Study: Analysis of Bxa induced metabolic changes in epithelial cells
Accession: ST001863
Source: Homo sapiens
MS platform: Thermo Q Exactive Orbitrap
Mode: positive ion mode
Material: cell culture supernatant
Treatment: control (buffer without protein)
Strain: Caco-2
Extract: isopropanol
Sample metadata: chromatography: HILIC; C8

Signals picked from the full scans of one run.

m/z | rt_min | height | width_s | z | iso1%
211.109 | 1.70 | 7.1e4 | 3 | - | -
418.244 | 1.70 | 4.8e4 | 6 | - | -
378.213 | 1.70 | 4.8e4 | 10 | - | -
306.191 | 1.70 | 3.9e4 | 3 | - | -
396.223 | 1.70 | 3.5e4 | 7 | - | -
408.223 | 1.70 | 3.5e4 | 7 | - | -
271.190 | 1.70 | 3.2e4 | 4 | - | -
376.197 | 1.70 | 3.1e4 | 6 | - | -
360.238 | 1.70 | 3.0e4 | 7 | - | -
301.165 | 1.70 | 2.7e4 | 6 | - | -
332.207 | 1.70 | 2.5e4 | 6 | - | -
410.239 | 1.70 | 2.5e4 | 5 | - | -
311.185 | 1.70 | 2.4e4 | 10 | - | -
426.133 | 1.70 | 2.4e4 | 3 | - | -
466.265 | 1.70 | 2.3e4 | 7 | - | -
292.176 | 1.70 | 2.2e4 | 7 | - | -
408.260 | 1.70 | 1.9e4 | 4 | - | -
560.234 | 1.70 | 6.0e4 | 3 | 1 | 29
362.218 | 1.70 | 5.9e4 | 9 | 1 | 21
380.228 | 1.70 | 5.9e4 | 5 | - | -
434.239 | 1.70 | 3.5e4 | 8 | - | -
156.138 | 1.70 | 3.3e4 | 3 | - | -
565.190 | 1.70 | 3.1e4 | 4 | - | -
360.202 | 1.70 | 3.1e4 | 8 | - | -
258.170 | 1.70 | 2.6e4 | 3 | - | -
431.228 | 1.70 | 2.2e4 | 4 | - | -
302.115 | 1.70 | 2.1e4 | 2 | - | -
325.274 | 1.70 | 2.1e4 | 3 | - | -
358.223 | 1.70 | 2.1e4 | 6 | - | -
302.160 | 1.70 | 2.0e4 | 7 | - | -
525.197 | 1.70 | 2.0e4 | 3 | - | -
390.249 | 1.70 | 1.9e4 | 6 | - | -
371.198 | 1.70 | 1.8e4 | 3 | - | -
243.159 | 1.70 | 1.8e4 | 5 | - | -
334.223 | 1.70 | 1.8e4 | 5 | - | -
274.084 | 1.71 | 1.1e5 | 3 | - | -
257.057 | 1.71 | 1.0e5 | 3 | - | -
622.344 | 1.71 | 4.7e4 | 3 | 1 | 29
432.192 | 1.71 | 4.5e4 | 3 | - | -
304.176 | 1.71 | 4.1e4 | 9 | - | -
288.181 | 1.71 | 3.6e4 | 5 | - | -
390.213 | 1.71 | 3.6e4 | 8 | - | -
420.260 | 1.71 | 3.6e4 | 9 | - | -
111.080 | 1.71 | 3.5e4 | 11 | - | -
404.228 | 1.71 | 2.9e4 | 7 | - | -
241.143 | 1.71 | 2.8e4 | 7 | - | -
454.174 | 1.71 | 2.4e4 | 2 | - | -
299.185 | 1.71 | 2.3e4 | 6 | - | -
452.250 | 1.71 | 2.2e4 | 9 | - | -
223.169 | 1.71 | 2.0e4 | 6 | - | -
494.297 | 1.71 | 2.0e4 | 8 | - | -
462.270 | 1.71 | 1.9e4 | 9 | - | -
423.274 | 1.71 | 1.8e4 | 8 | - | -
159.080 | 1.71 | 1.8e4 | 2 | - | -
297.206 | 1.71 | 1.8e4 | 8 | - | -
318.191 | 1.72 | 1.4e5 | 4 | 1 | 15
414.234 | 1.72 | 5.5e4 | 3 | - | -
336.202 | 1.72 | 4.7e4 | 4 | - | -
374.218 | 1.72 | 4.0e4 | 6 | - | -
346.223 | 1.72 | 3.9e4 | 7 | - | -
315.134 | 1.72 | 3.8e4 | 5 | - | -
420.223 | 1.72 | 2.9e4 | 5 | - | -
316.176 | 1.72 | 2.8e4 | 8 | - | -
488.271 | 1.72 | 2.7e4 | 4 | - | -
346.186 | 1.72 | 2.6e4 | 8 | - | -
406.244 | 1.72 | 2.5e4 | 7 | - | -
422.239 | 1.72 | 2.3e4 | 6 | - | -
344.243 | 1.72 | 2.1e4 | 5 | - | -
350.181 | 1.72 | 2.1e4 | 7 | - | -
330.191 | 1.72 | 2.1e4 | 8 | - | -
269.211 | 1.72 | 2.1e4 | 8 | - | -
476.286 | 1.72 | 2.0e4 | 8 | - | -
295.191 | 1.72 | 2.0e4 | 18 | - | -
225.149 | 1.72 | 2.0e4 | 10 | - | -
402.249 | 1.72 | 2.0e4 | 11 | - | -
344.207 | 1.72 | 1.9e4 | 8 | - | -
316.212 | 1.72 | 1.8e4 | 6 | - | -
330.228 | 1.72 | 1.8e4 | 6 | - | -
197.117 | 1.72 | 1.8e4 | 10 | - | -
641.261 | 1.72 | 6.8e4 | 3 | 1 | 39
538.520 | 1.72 | 6.3e4 | 2 | 1 | 42
97.065 | 1.72 | 5.8e4 | 16 | - | -
340.197 | 1.72 | 5.5e4 | 3 | - | -
332.171 | 1.72 | 4.9e4 | 4 | - | -
276.144 | 1.72 | 3.4e4 | 3 | - | -
277.101 | 1.72 | 3.0e4 | 2 | - | -
404.265 | 1.72 | 3.0e4 | 7 | - | -
331.175 | 1.72 | 3.0e4 | 3 | - | -
213.149 | 1.72 | 2.8e4 | 5 | - | -
432.260 | 1.72 | 2.7e4 | 8 | - | -
362.181 | 1.72 | 2.2e4 | 8 | - | -
364.197 | 1.72 | 2.2e4 | 11 | - | -
167.107 | 1.72 | 2.2e4 | 16 | - | -
319.285 | 1.72 | 2.2e4 | 4 | - | -
127.075 | 1.72 | 2.2e4 | 7 | - | -
492.281 | 1.72 | 2.1e4 | 8 | - | -
290.196 | 1.72 | 2.0e4 | 8 | - | -
368.228 | 1.72 | 1.9e4 | 2 | - | -
229.144 | 1.72 | 1.8e4 | 9 | - | -
113.060 | 1.73 | 5.1e4 | 9 | - | -
376.233 | 1.73 | 4.8e4 | 10 | - | -
381.189 | 1.73 | 3.3e4 | 4 | - | -
195.138 | 1.73 | 3.2e4 | 8 | - | -
426.234 | 1.73 | 2.8e4 | 3 | - | -
262.165 | 1.73 | 2.7e4 | 3 | - | -
267.159 | 1.73 | 2.6e4 | 9 | - | -
419.189 | 1.73 | 2.6e4 | 4 | - | -
522.291 | 1.73 | 2.6e4 | 9 | - | -
239.164 | 1.73 | 2.5e4 | 9 | - | -
309.205 | 1.73 | 2.4e4 | 4 | - | -
244.154 | 1.73 | 2.3e4 | 4 | - | -
520.509 | 1.73 | 2.3e4 | 2 | - | -
406.208 | 1.73 | 2.1e4 | 9 | - | -
350.218 | 1.73 | 2.1e4 | 6 | - | -
219.174 | 1.73 | 2.0e4 | 6 | - | -
267.123 | 1.73 | 1.9e4 | 2 | - | -
341.196 | 1.73 | 6.1e4 | 4 | 1 | 24
352.197 | 1.73 | 5.2e4 | 4 | - | -
345.152 | 1.73 | 4.9e4 | 3 | - | -
320.171 | 1.73 | 3.3e4 | 7 | - | -
157.086 | 1.73 | 3.2e4 | 11 | - | -
255.159 | 1.73 | 2.9e4 | 12 | - | -
357.152 | 1.73 | 2.8e4 | 3 | - | -
438.270 | 1.73 | 2.6e4 | 5 | - | -
171.102 | 1.73 | 2.5e4 | 11 | - | -
397.184 | 1.73 | 2.4e4 | 4 | - | -
455.226 | 1.73 | 2.2e4 | 6 | - | -
237.149 | 1.73 | 2.0e4 | 10 | - | -
443.226 | 1.73 | 1.8e4 | 4 | - | -
239.128 | 1.73 | 1.8e4 | 14 | - | -
368.389 | 1.74 | 6.3e4 | 2 | 1 | 26
375.202 | 1.74 | 5.7e4 | 5 | - | -
477.231 | 1.74 | 1.9e4 | 5 | - | -
703.708 | 1.74 | 9.0e4 | 2 | 1 | 48
272.149 | 1.74 | 3.4e4 | 4 | - | -
417.215 | 1.74 | 2.1e4 | 2 | - | -
300.217 | 1.74 | 1.8e4 | 4 | - | -
274.165 | 1.75 | 1.1e5 | 4 | 1 | 12
272.222 | 1.75 | 6.9e4 | 4 | - | -
283.191 | 1.75 | 5.8e4 | 4 | - | -
464.250 | 1.75 | 5.5e4 | 6 | 1 | 20
352.358 | 1.75 | 3.1e4 | 2 | - | -
678.696 | 1.75 | 2.2e4 | 2 | - | -
236.201 | 1.75 | 2.1e4 | 3 | - | -
321.315 | 1.75 | 1.8e5 | 3 | 1 | 23
395.233 | 1.75 | 7.8e4 | 4 | 1 | 27
256.227 | 1.75 | 6.9e4 | 4 | 1 | 16
232.133 | 1.75 | 6.4e4 | 5 | - | -
84.585 | 1.75 | 5.2e4 | 3 | - | -
109.101 | 1.75 | 3.0e4 | 4 | - | -
75.186 | 1.75 | 3.0e4 | 2 | - | -
254.212 | 1.76 | 1.5e5 | 4 | 1 | 16
381.218 | 1.76 | 1.3e5 | 4 | 1 | 32
218.118 | 1.76 | 9.3e4 | 4 | 1 | 17
250.178 | 1.76 | 7.6e4 | 3 | - | -
75.075 | 1.76 | 6.9e4 | 2 | - | -
360.324 | 1.76 | 6.8e4 | 2 | - | -
75.076 | 1.76 | 5.1e4 | 2 | - | -
84.586 | 1.76 | 4.8e4 | 3 | - | -
364.233 | 1.76 | 4.2e4 | 6 | - | -
266.173 | 1.76 | 4.2e4 | 3 | - | -
221.175 | 1.76 | 3.8e4 | 2 | - | -
403.200 | 1.76 | 2.7e4 | 2 | - | -
75.187 | 1.76 | 2.2e4 | 2 | - | -
392.228 | 1.77 | 1.4e5 | 9 | 1 | 19
450.270 | 1.77 | 1.2e5 | 3 | 1 | 25
771.646 | 1.77 | 9.8e4 | 2 | 1 | 59
673.661 | 1.77 | 9.3e4 | 3 | 1 | 48
209.177 | 1.77 | 8.9e4 | 3 | - | -
227.164 | 1.77 | 7.4e4 | 3 | - | -
368.316 | 1.77 | 6.7e4 | 3 | 1 | 21
245.175 | 1.77 | 4.3e4 | 3 | - | -
237.185 | 1.77 | 3.6e4 | 6 | - | -
628.184 | 1.77 | 3.6e4 | 3 | - | -
362.303 | 1.77 | 3.4e4 | 2 | - | -
424.283 | 1.77 | 3.2e4 | 2 | - | -
147.117 | 1.77 | 3.2e4 | 3 | - | -
121.101 | 1.77 | 3.2e4 | 7 | - | -
131.085 | 1.77 | 3.1e4 | 4 | - | -
181.122 | 1.77 | 2.9e4 | 11 | - | -
173.453 | 1.77 | 2.6e4 | 6 | - | -
210.185 | 1.77 | 2.3e4 | 4 | - | -
324.326 | 1.77 | 2.3e4 | 3 | - | -
432.239 | 1.77 | 2.3e4 | 4 | - | -
275.258 | 1.77 | 2.2e4 | 3 | - | -
238.217 | 1.77 | 2.1e4 | 4 | - | -
386.327 | 1.77 | 2.1e4 | 3 | - | -
184.170 | 1.77 | 2.0e4 | 3 | - | -
227.187 | 1.77 | 2.0e4 | 2 | - | -
149.096 | 1.77 | 1.9e4 | 5 | - | -
415.212 | 1.77 | 1.9e4 | 3 | - | -
125.096 | 1.77 | 1.9e4 | 10 | - | -
240.196 | 1.77 | 1.8e4 | 3 | - | -
615.488 | 1.77 | 1.8e4 | 7 | - | -
93.070 | 1.77 | 1.8e4 | 2 | - | -
163.148 | 1.77 | 1.4e5 | 3 | - | -
211.169 | 1.77 | 9.4e4 | 3 | - | -
193.159 | 1.77 | 9.3e4 | 3 | 1 | 11
181.159 | 1.77 | 7.7e4 | 3 | - | -
95.085 | 1.77 | 6.2e4 | 4 | - | -
175.148 | 1.77 | 5.6e4 | 4 | - | -
724.528 | 1.77 | 4.9e4 | 3 | 1 | 55
242.175 | 1.77 | 4.4e4 | 3 | - | -
149.132 | 1.77 | 4.2e4 | 3 | - | -
170.154 | 1.77 | 3.9e4 | 3 | - | -
224.165 | 1.77 | 3.6e4 | 3 | - | -
367.202 | 1.77 | 3.3e4 | 4 | - | -
267.207 | 1.77 | 3.3e4 | 3 | - | -
419.228 | 1.77 | 3.3e4 | 3 | - | -
128.107 | 1.77 | 2.4e4 | 3 | - | -
199.193 | 1.77 | 1.9e4 | 2 | - | -
409.176 | 1.78 | 1.8e5 | 3 | 1 | 19
192.151 | 1.78 | 5.4e4 | 3 | - | -
81.070 | 1.78 | 2.9e4 | 3 | - | -
450.234 | 1.78 | 2.7e4 | 3 | - | -
319.300 | 1.78 | 2.6e4 | 4 | - | -
215.128 | 1.78 | 2.5e4 | 11 | - | -
107.085 | 1.78 | 2.5e4 | 4 | - | -
415.195 | 1.78 | 2.2e4 | 5 | - | -
369.080 | 1.78 | 1.8e5 | 2 | 1 | 20
404.220 | 1.78 | 1.1e5 | 3 | 1 | 25
278.160 | 1.78 | 6.5e4 | 3 | - | -
312.326 | 1.78 | 5.8e4 | 3 | 1 | 26
266.211 | 1.78 | 3.3e4 | 3 | - | -
647.645 | 1.78 | 3.1e4 | 3 | 1 | 56
772.513 | 1.78 | 2.8e4 | 2 | - | -
269.138 | 1.78 | 2.0e4 | 9 | - | -
433.243 | 1.78 | 1.8e4 | 4 | - | -
334.311 | 1.79 | 1.5e5 | 3 | 1 | 23
431.385 | 1.79 | 9.0e4 | 4 | 1 | 29
214.180 | 1.79 | 7.1e4 | 4 | - | -
359.207 | 1.79 | 7.0e4 | 6 | - | -
320.207 | 1.79 | 5.5e4 | 6 | - | -
508.312 | 1.79 | 4.7e4 | 3 | 1 | 30
392.314 | 1.79 | 4.5e4 | 2 | - | -
260.149 | 1.79 | 4.4e4 | 6 | - | -
398.239 | 1.79 | 4.1e4 | 3 | - | -
432.251 | 1.79 | 4.0e4 | 2 | - | -
547.520 | 1.79 | 3.9e4 | 3 | 1 | 46
403.194 | 1.79 | 3.4e4 | 4 | - | -
295.116 | 1.79 | 2.2e4 | 2 | - | -
356.280 | 1.79 | 2.1e4 | 3 | - | -
249.185 | 1.79 | 1.9e4 | 17 | - | -
317.123 | 1.79 | 1.9e4 | 2 | - | -
290.160 | 1.79 | 1.7e5 | 3 | 1 | 12
295.111 | 1.79 | 6.7e4 | 3 | - | -
404.207 | 1.79 | 5.4e4 | 2 | 1 | 27
200.164 | 1.79 | 3.2e4 | 5 | - | -
243.123 | 1.79 | 2.0e4 | 9 | - | -
308.207 | 1.79 | 1.8e4 | 3 | - | -
242.212 | 1.80 | 5.9e4 | 4 | - | -
329.158 | 1.80 | 3.6e4 | 3 | - | -
315.180 | 1.80 | 1.9e4 | 12 | - | -
602.339 | 1.80 | 5.3e4 | 5 | 1 | 29
478.198 | 1.80 | 3.8e4 | 3 | - | -
376.319 | 1.80 | 2.9e4 | 3 | - | -
381.148 | 1.80 | 2.2e4 | 2 | - | -
650.323 | 1.81 | 7.8e4 | 4 | 1 | 30
282.279 | 1.81 | 5.2e4 | 3 | 1 | 18
198.149 | 1.81 | 1.8e4 | 2 | - | -
324.202 | 1.81 | 7.2e4 | 3 | 1 | 14
338.093 | 1.81 | 5.9e4 | 5 | - | -
289.165 | 1.81 | 2.5e4 | 4 | - | -
264.741 | 1.81 | 2.3e4 | 4 | - | -
192.138 | 1.81 | 2.3e4 | 3 | - | -
284.295 | 1.81 | 1.8e4 | 4 | - | -
264.738 | 1.82 | 2.2e4 | 3 | - | -
269.035 | 1.82 | 1.8e4 | 3 | - | -
74.096 | 1.83 | 2.9e4 | 4 | - | -
364.343 | 1.83 | 2.5e4 | 3 | - | -
389.115 | 1.83 | 2.4e4 | 6 | - | -
364.109 | 1.83 | 1.8e4 | 3 | - | -
529.000 | 1.83 | 9.3e4 | 2 | - | -
280.999 | 1.83 | 4.2e4 | 3 | - | -
460.963 | 1.83 | 3.6e4 | 3 | - | -
304.015 | 1.83 | 3.3e4 | 3 | - | -
263.667 | 1.83 | 3.3e4 | 3 | - | -
265.267 | 1.83 | 3.3e4 | 4 | - | -
266.349 | 1.83 | 3.3e4 | 3 | - | -
160.043 | 1.83 | 3.2e4 | 6 | - | -
524.254 | 1.83 | 3.0e4 | 2 | - | -
333.300 | 1.83 | 2.7e4 | 3 | - | -
374.303 | 1.83 | 1.8e4 | 4 | - | -
281.035 | 1.84 | 1.6e5 | 3 | - | -
308.046 | 1.84 | 1.4e5 | 3 | - | -
335.106 | 1.84 | 1.1e5 | 7 | 1 | 18
256.003 | 1.84 | 1.0e5 | 3 | - | -
296.046 | 1.84 | 2.3e4 | 4 | - | -
336.202 | 1.84 | 1.3e5 | 4 | 1 | 15
350.327 | 1.84 | 5.0e4 | 4 | - | -
422.151 | 1.84 | 2.9e4 | 2 | - | -
292.176 | 1.84 | 2.8e4 | 6 | - | -
228.232 | 1.84 | 2.1e4 | 3 | - | -
436.255 | 1.85 | 1.5e5 | 8 | 1 | 21
409.180 | 1.85 | 3.2e4 | 6 | - | -
225.112 | 1.85 | 2.1e4 | 12 | - | -
158.154 | 1.85 | 1.6e5 | 2 | 1 | 10
336.311 | 1.85 | 8.1e4 | 2 | 1 | 21
230.154 | 1.85 | 5.6e4 | 2 | - | -
240.087 | 1.85 | 3.3e4 | 2 | - | -
173.154 | 1.85 | 2.5e4 | 2 | - | -
295.014 | 1.86 | 1.6e5 | 2 | - | -
359.218 | 1.86 | 8.9e4 | 2 | 1 | 17
348.202 | 1.86 | 7.9e4 | 3 | 1 | 19
572.092 | 1.86 | 7.5e4 | 4 | 1 | 21
319.285 | 1.86 | 6.1e4 | 2 | 1 | 18
176.071 | 1.86 | 5.7e4 | 3 | - | -
326.306 | 1.86 | 3.0e4 | 3 | - | -
448.234 | 1.86 | 2.9e4 | 2 | - | -
266.211 | 1.86 | 2.6e4 | 2 | - | -
348.290 | 1.86 | 2.5e4 | 4 | - | -
251.128 | 1.86 | 2.0e4 | 5 | - | -
496.995 | 1.86 | 2.0e4 | 5 | - | -
255.123 | 1.86 | 4.1e4 | 3 | - | -
454.989 | 1.86 | 3.1e4 | 4 | - | -
228.123 | 1.86 | 2.2e4 | 3 | - | -
88.765 | 1.86 | 2.0e4 | 3 | - | -
317.196 | 1.86 | 1.9e4 | 2 | - | -
367.119 | 1.86 | 1.8e4 | 4 | - | -
313.164 | 1.86 | 1.8e4 | 4 | - | -
366.213 | 1.86 | 1.8e4 | 7 | - | -
377.046 | 1.87 | 1.9e5 | 5 | 1 | 18
731.102 | 1.87 | 3.5e4 | 5 | 1 | 46
393.020 | 1.87 | 2.7e4 | 5 | - | -
225.149 | 1.87 | 2.1e4 | 4 | - | -
366.301 | 1.87 | 4.0e4 | 4 | - | -
291.253 | 1.87 | 3.9e4 | 2 | - | -
400.306 | 1.87 | 3.8e4 | 3 | - | -
324.290 | 1.87 | 3.4e4 | 2 | - | -
338.218 | 1.87 | 2.4e4 | 4 | - | -
254.248 | 1.87 | 1.8e4 | 3 | - | -
169.086 | 1.88 | 8.1e4 | 4 | - | -
495.992 | 1.88 | 7.1e4 | 6 | - | -
308.280 | 1.88 | 2.9e4 | 2 | - | -
406.244 | 1.88 | 2.8e4 | 2 | - | -
382.244 | 1.88 | 2.7e4 | 2 | - | -
139.075 | 1.88 | 2.4e4 | 4 | - | -
179.107 | 1.88 | 2.2e4 | 17 | - | -
255.113 | 1.88 | 2.2e4 | 3 | - | -
480.281 | 1.89 | 1.4e5 | 3 | 1 | 21
583.255 | 1.89 | 1.3e5 | 2 | 1 | 32
304.176 | 1.89 | 7.8e4 | 3 | - | -
233.175 | 1.89 | 4.9e4 | 2 | - | -
582.248 | 1.89 | 4.1e4 | 2 | - | -
141.091 | 1.89 | 3.7e4 | 15 | - | -
345.202 | 1.89 | 3.4e4 | 2 | - | -
631.277 | 1.89 | 3.2e4 | 3 | - | -
279.180 | 1.89 | 3.2e4 | 3 | - | -
137.096 | 1.89 | 2.4e4 | 17 | - | -
422.385 | 1.89 | 2.4e4 | 2 | - | -
153.091 | 1.89 | 2.3e4 | 16 | - | -
277.237 | 1.89 | 1.8e4 | 1 | - | -
123.080 | 1.89 | 1.4e5 | 4 | - | -
101.060 | 1.89 | 1.3e5 | 2 | - | -
394.353 | 1.89 | 1.2e5 | 3 | 1 | 20
315.134 | 1.89 | 7.3e4 | 3 | 1 | 21
370.332 | 1.89 | 6.5e4 | 3 | 1 | 22
183.102 | 1.89 | 6.3e4 | 3 | - | -
365.223 | 1.89 | 5.8e4 | 2 | - | -
401.229 | 1.89 | 5.5e4 | 1 | - | -
235.190 | 1.89 | 5.2e4 | 2 | - | -
408.369 | 1.89 | 5.1e4 | 2 | - | -
115.075 | 1.89 | 4.4e4 | 14 | - | -
200.201 | 1.89 | 4.1e4 | 2 | - | -
227.128 | 1.89 | 4.0e4 | 4 | - | -
547.520 | 1.89 | 4.0e4 | 2 | - | -
267.159 | 1.89 | 4.0e4 | 2 | - | -
287.149 | 1.89 | 3.8e4 | 3 | - | -
253.144 | 1.89 | 3.4e4 | 4 | - | -
377.327 | 1.89 | 3.1e4 | 2 | - | -
155.107 | 1.89 | 3.0e4 | 5 | - | -
269.138 | 1.89 | 3.0e4 | 5 | - | -
350.306 | 1.89 | 3.0e4 | 6 | - | -
208.097 | 1.89 | 3.0e4 | 2 | - | -
301.090 | 1.89 | 2.6e4 | 1 | - | -
611.251 | 1.89 | 2.5e4 | 5 | - | -
283.154 | 1.89 | 2.5e4 | 5 | - | -
394.244 | 1.89 | 2.5e4 | 3 | - | -
390.072 | 1.89 | 2.5e4 | 1 | - | -
125.060 | 1.89 | 2.4e4 | 4 | - | -
296.259 | 1.89 | 2.3e4 | 2 | - | -
528.181 | 1.89 | 2.2e4 | 3 | - | -
213.112 | 1.89 | 2.1e4 | 6 | - | -
350.218 | 1.89 | 2.1e4 | 2 | - | -
386.363 | 1.89 | 2.1e4 | 1 | - | -
297.170 | 1.89 | 1.9e4 | 14 | - | -
258.207 | 1.90 | 1.6e5 | 2 | - | -
235.154 | 1.90 | 1.5e5 | 2 | - | -
256.227 | 1.90 | 1.1e5 | 2 | 1 | 15
380.337 | 1.90 | 1.1e5 | 2 | 1 | 20
293.196 | 1.90 | 8.7e4 | 2 | - | -
232.191 | 1.90 | 8.6e4 | 2 | - | -
452.395 | 1.90 | 7.1e4 | 2 | 1 | 20
181.026 | 1.90 | 6.9e4 | 2 | - | -
211.169 | 1.90 | 6.0e4 | 2 | - | -
193.159 | 1.90 | 5.9e4 | 2 | - | -
257.100 | 1.90 | 5.4e4 | 2 | - | -
254.212 | 1.90 | 5.3e4 | 2 | - | -
240.196 | 1.90 | 5.2e4 | 2 | - | -
301.119 | 1.90 | 5.1e4 | 2 | - | -
